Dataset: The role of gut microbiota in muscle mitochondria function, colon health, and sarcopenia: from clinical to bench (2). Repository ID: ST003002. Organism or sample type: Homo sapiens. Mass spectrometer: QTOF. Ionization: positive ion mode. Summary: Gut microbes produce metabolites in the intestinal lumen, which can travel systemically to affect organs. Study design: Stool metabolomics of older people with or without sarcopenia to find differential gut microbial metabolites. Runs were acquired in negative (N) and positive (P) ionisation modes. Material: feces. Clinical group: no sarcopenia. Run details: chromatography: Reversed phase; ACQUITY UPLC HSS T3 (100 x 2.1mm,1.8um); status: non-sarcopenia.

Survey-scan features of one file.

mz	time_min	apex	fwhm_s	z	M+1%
197.079	1.99	2.9e2	6	-	-
155.070	1.99	2.9e2	8	-	-
144.066	1.99	2.9e2	2	-	-
240.123	2.00	8.6e2	4	-	-
260.159	2.00	7.1e2	4	-	-
84.045	2.00	6.3e2	5	-	-
122.964	2.00	4.9e2	65	-	-
69.516	2.00	4.3e2	44	-	-
128.951	2.00	3.9e2	12	-	-
237.999	2.01	9.4e2	3	-	-
185.091	2.01	7.9e2	3	-	-
194.104	2.01	6.5e2	3	-	-
169.085	2.01	5.6e2	8	-	-
159.149	2.01	5.6e2	3	-	-
184.108	2.01	5.0e2	3	-	-
255.085	2.01	4.5e2	4	-	-
85.029	2.01	4.4e2	12	-	-
317.182	2.01	4.2e2	8	-	-
228.097	2.01	4.1e2	2	-	-
153.091	2.01	3.8e2	13	-	-
321.143	2.01	3.8e2	13	-	-
290.140	2.01	3.3e2	2	-	-
111.044	2.01	1.0e3	5	-	-
325.111	2.01	9.2e2	2	-	-
112.040	2.01	7.7e2	4	-	-
101.060	2.01	5.6e2	10	-	-
303.130	2.01	4.3e2	2	-	-
87.044	2.01	4.2e2	13	-	-
209.053	2.01	3.8e2	2	-	-
169.061	2.01	3.8e2	2	-	-
83.050	2.01	3.5e2	4	-	-
448.204	2.02	1.4e3	5	1	22
142.123	2.02	5.9e2	4	-	-
253.153	2.02	4.5e2	5	-	-
355.186	2.03	1.4e3	5	1	24
218.111	2.03	5.7e2	3	-	-
198.044	2.03	5.2e2	6	-	-
225.074	2.03	4.0e2	3	-	-
142.087	2.04	5.7e2	5	-	-
118.086	2.04	4.8e2	4	-	-
170.996	2.04	4.8e2	4	-	-
89.060	2.04	4.0e2	2	-	-
239.140	2.04	3.5e2	7	-	-
181.086	2.04	2.6e2	4	-	-
136.922	2.05	4.6e2	98	-	-
359.265	2.06	5.2e2	4	-	-
464.119	2.06	4.9e2	3	-	-
238.107	2.06	3.5e2	3	-	-
332.181	2.06	3.3e2	2	-	-
228.088	2.06	3.3e2	2	-	-
115.954	2.06	3.2e2	3	-	-
202.107	2.06	1.5e3	3	-	-
90.056	2.06	9.8e2	2	-	-
196.097	2.06	9.5e2	3	-	-
184.096	2.06	7.3e2	2	-	-
69.995	2.06	6.8e2	97	-	-
236.092	2.06	5.9e2	5	-	-
313.178	2.06	4.6e2	4	-	-
127.050	2.06	4.4e2	2	-	-
237.159	2.06	3.5e2	2	-	-
104.108	2.06	3.4e2	4	-	-
236.128	2.06	2.8e2	6	-	-
129.537	2.07	6.9e2	2	-	-
167.056	2.07	5.9e2	2	-	-
283.166	2.07	5.7e2	3	-	-
333.050	2.07	5.4e2	2	-	-
289.939	2.07	5.2e2	98	-	-
95.049	2.07	4.5e2	14	-	-
273.192	2.07	4.5e2	2	-	-
235.107	2.07	4.1e2	2	-	-
142.954	2.07	3.3e2	9	-	-
354.152	2.09	1.5e3	3	-	-
300.155	2.09	5.0e2	9	-	-
70.993	2.09	3.9e2	10	-	-
248.175	2.10	7.8e2	4	-	-
262.981	2.10	3.9e2	19	-	-
338.967	2.10	3.7e2	9	-	-
675.094	2.11	1.1e3	3	1	27
293.185	2.11	6.2e2	3	-	-
376.007	2.11	6.2e2	4	-	-
281.060	2.11	4.7e2	6	-	-
242.053	2.11	4.5e2	5	-	-
571.122	2.11	4.2e2	2	-	-
141.005	2.11	3.6e2	22	-	-
71.061	2.11	1.6e3	7	-	-
113.017	2.11	1.5e3	6	-	-
263.139	2.11	1.1e3	4	-	-
342.045	2.11	9.5e2	7	-	-
138.012	2.11	8.8e2	6	-	-
171.999	2.11	4.7e2	5	-	-
147.005	2.11	4.3e2	3	-	-
272.937	2.12	3.9e2	34	-	-
128.951	2.12	3.1e2	5	-	-
256.964	2.13	1.4e3	72	-	-
270.145	2.13	4.6e2	3	-	-
555.124	2.13	4.1e2	3	-	-
254.102	2.14	4.1e2	4	-	-
325.175	2.14	3.8e2	5	-	-
158.019	2.15	3.4e2	3	-	-
250.107	2.16	8.0e2	4	-	-
271.081	2.16	8.0e2	3	-	-
371.192	2.16	4.6e2	3	-	-
268.136	2.16	8.6e2	4	-	-
352.067	2.16	5.0e2	3	-	-
244.096	2.17	1.3e3	5	-	-
260.160	2.17	5.3e2	5	-	-
146.165	2.17	3.7e2	6	-	-
69.516	2.17	2.6e2	3	-	-
213.098	2.18	9.3e2	3	-	-
256.112	2.18	6.1e2	5	-	-
185.104	2.18	4.7e2	2	-	-
387.271	2.18	3.3e2	3	-	-
107.967	2.18	3.1e2	4	-	-
128.070	2.19	1.6e3	4	-	-
264.159	2.19	4.3e2	8	-	-
324.144	2.19	4.3e2	4	-	-
160.097	2.19	3.5e2	2	-	-
318.166	2.19	3.4e2	6	-	-
101.008	2.19	3.1e2	13	-	-
215.990	2.19	3.0e2	3	-	-
199.095	2.19	2.2e2	2	-	-
224.128	2.20	1.3e3	4	-	-
452.175	2.20	1.1e3	3	-	-
253.152	2.20	7.1e2	4	-	-
165.054	2.20	6.7e2	5	-	-
200.090	2.20	5.4e2	3	-	-
132.102	2.20	5.2e2	13	-	-
238.071	2.20	4.7e2	4	-	-
173.165	2.20	4.5e2	3	-	-
290.139	2.20	4.2e2	10	-	-
114.055	2.20	4.1e2	2	-	-
207.116	2.20	4.1e2	2	-	-
473.104	2.20	3.3e2	6	-	-
189.992	2.20	2.3e2	3	-	-
178.107	2.20	1.4e3	3	-	-
72.081	2.20	1.1e3	5	-	-
113.071	2.20	5.2e2	2	-	-
70.065	2.20	4.9e2	20	-	-
274.107	2.21	4.5e2	2	-	-
304.186	2.21	3.9e2	6	-	-
331.197	2.21	3.5e2	3	-	-
136.062	2.21	3.4e2	10	-	-
141.091	2.21	3.0e2	4	-	-
217.038	2.21	2.4e2	5	-	-
111.044	2.22	5.3e2	15	-	-
297.090	2.23	1.3e3	3	-	-
230.118	2.23	1.2e3	5	-	-
129.103	2.23	8.2e2	3	-	-
171.113	2.23	5.8e2	2	-	-
161.011	2.23	2.8e2	5	-	-
255.134	2.24	1.5e3	3	-	-
254.150	2.24	9.1e2	2	-	-
387.126	2.24	6.6e2	4	-	-
148.112	2.24	6.2e2	2	-	-
175.123	2.24	6.2e2	3	-	-
194.038	2.24	4.5e2	4	-	-
277.116	2.25	6.3e2	3	-	-
288.191	2.25	4.1e2	2	-	-
241.069	2.25	2.9e2	4	-	-
265.155	2.25	8.6e2	4	-	-
171.040	2.25	6.9e2	2	-	-
155.070	2.25	4.1e2	4	-	-
200.023	2.25	4.1e2	21	-	-
343.186	2.25	4.0e2	2	-	-
181.085	2.25	3.7e2	6	-	-
385.109	2.25	3.3e2	2	-	-
210.114	2.25	3.2e2	2	-	-
371.192	2.26	1.0e3	4	-	-
157.085	2.26	6.0e2	3	-	-
250.094	2.26	5.9e2	2	-	-
267.132	2.26	5.5e2	11	-	-
225.123	2.26	5.4e2	5	-	-
127.038	2.26	4.1e2	5	-	-
231.119	2.26	2.9e2	4	-	-
126.092	2.27	1.0e3	3	-	-
207.111	2.27	9.3e2	3	-	-
184.134	2.27	6.5e2	5	-	-
218.092	2.27	5.8e2	4	-	-
280.154	2.27	5.2e2	4	-	-
234.087	2.27	3.8e2	3	-	-
355.191	2.27	3.2e2	5	-	-
302.206	2.27	2.9e2	3	-	-
153.979	2.27	2.9e2	14	-	-
128.951	2.27	2.6e2	6	-	-
196.098	2.27	2.5e2	3	-	-
208.060	2.28	1.4e3	3	-	-
230.042	2.28	9.0e2	3	-	-
230.139	2.28	6.9e2	2	-	-
203.175	2.28	6.4e2	4	-	-
197.079	2.28	4.2e2	6	-	-
160.096	2.29	5.8e2	3	-	-
251.138	2.29	5.7e2	14	-	-
128.107	2.30	1.1e3	3	-	-
200.090	2.30	4.9e2	3	-	-
238.107	2.30	1.0e3	5	-	-
259.176	2.30	8.3e2	3	-	-
114.056	2.30	4.2e2	3	-	-
193.084	2.30	3.7e2	5	-	-
118.086	2.30	3.7e2	2	-	-
116.070	2.31	5.8e2	14	-	-
